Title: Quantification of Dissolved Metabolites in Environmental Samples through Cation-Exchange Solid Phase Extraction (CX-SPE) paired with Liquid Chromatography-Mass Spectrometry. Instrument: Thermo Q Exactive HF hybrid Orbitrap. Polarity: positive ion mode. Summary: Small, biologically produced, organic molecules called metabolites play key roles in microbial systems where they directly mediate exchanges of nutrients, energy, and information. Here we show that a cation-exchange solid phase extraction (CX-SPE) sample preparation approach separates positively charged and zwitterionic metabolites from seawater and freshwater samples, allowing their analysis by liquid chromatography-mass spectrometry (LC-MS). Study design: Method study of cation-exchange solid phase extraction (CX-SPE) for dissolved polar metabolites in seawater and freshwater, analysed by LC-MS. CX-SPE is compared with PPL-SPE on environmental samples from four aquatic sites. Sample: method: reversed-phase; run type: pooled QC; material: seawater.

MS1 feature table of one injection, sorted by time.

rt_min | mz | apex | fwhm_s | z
7.74 | 288.071 | 1.5e5 | 4 | -
7.74 | 296.038 | 1.4e5 | 5 | -
7.74 | 316.053 | 1.2e5 | 4 | -
7.74 | 168.546 | 1.1e5 | 6 | -
7.74 | 356.059 | 1.1e5 | 5 | -
7.74 | 213.797 | 1.0e5 | 4 | -
7.74 | 215.980 | 7.2e4 | 3 | -
7.74 | 386.999 | 6.5e4 | 7 | -
7.74 | 180.575 | 3.3e5 | 3 | -
7.74 | 283.006 | 1.7e5 | 6 | -
7.74 | 195.550 | 8.8e4 | 5 | -
7.74 | 254.580 | 8.5e4 | 4 | -
7.74 | 200.067 | 7.9e4 | 3 | -
7.74 | 186.019 | 6.4e4 | 4 | -
7.74 | 213.077 | 5.0e4 | 3 | -
7.75 | 200.045 | 2.7e5 | 5 | -
7.75 | 110.522 | 1.6e5 | 2 | -
7.75 | 318.555 | 8.4e4 | 3 | -
7.75 | 99.532 | 7.8e4 | 40 | -
7.75 | 502.100 | 5.2e4 | 2 | -
7.75 | 366.030 | 4.6e4 | 3 | -
7.75 | 160.030 | 4.3e5 | 6 | -
7.75 | 181.072 | 3.4e5 | 6 | -
7.75 | 348.275 | 1.9e5 | 4 | -
7.75 | 180.573 | 1.5e5 | 2 | -
7.75 | 228.062 | 1.4e5 | 3 | -
7.75 | 405.116 | 7.4e4 | 2 | -
7.75 | 264.047 | 6.5e4 | 6 | -
7.76 | 295.227 | 8.9e4 | 5 | -
7.76 | 155.993 | 8.5e4 | 3 | -
7.76 | 227.070 | 8.2e4 | 3 | -
7.77 | 177.091 | 1.2e5 | 4 | -
7.77 | 253.041 | 8.0e4 | 3 | -
7.77 | 350.175 | 9.5e4 | 9 | -
7.77 | 276.989 | 6.3e4 | 124 | -
7.78 | 291.113 | 1.1e5 | 3 | -
7.78 | 317.139 | 6.2e4 | 2 | -
7.79 | 251.128 | 5.2e4 | 3 | -
7.79 | 253.086 | 4.8e4 | 4 | -
7.80 | 315.149 | 1.1e5 | 13 | -
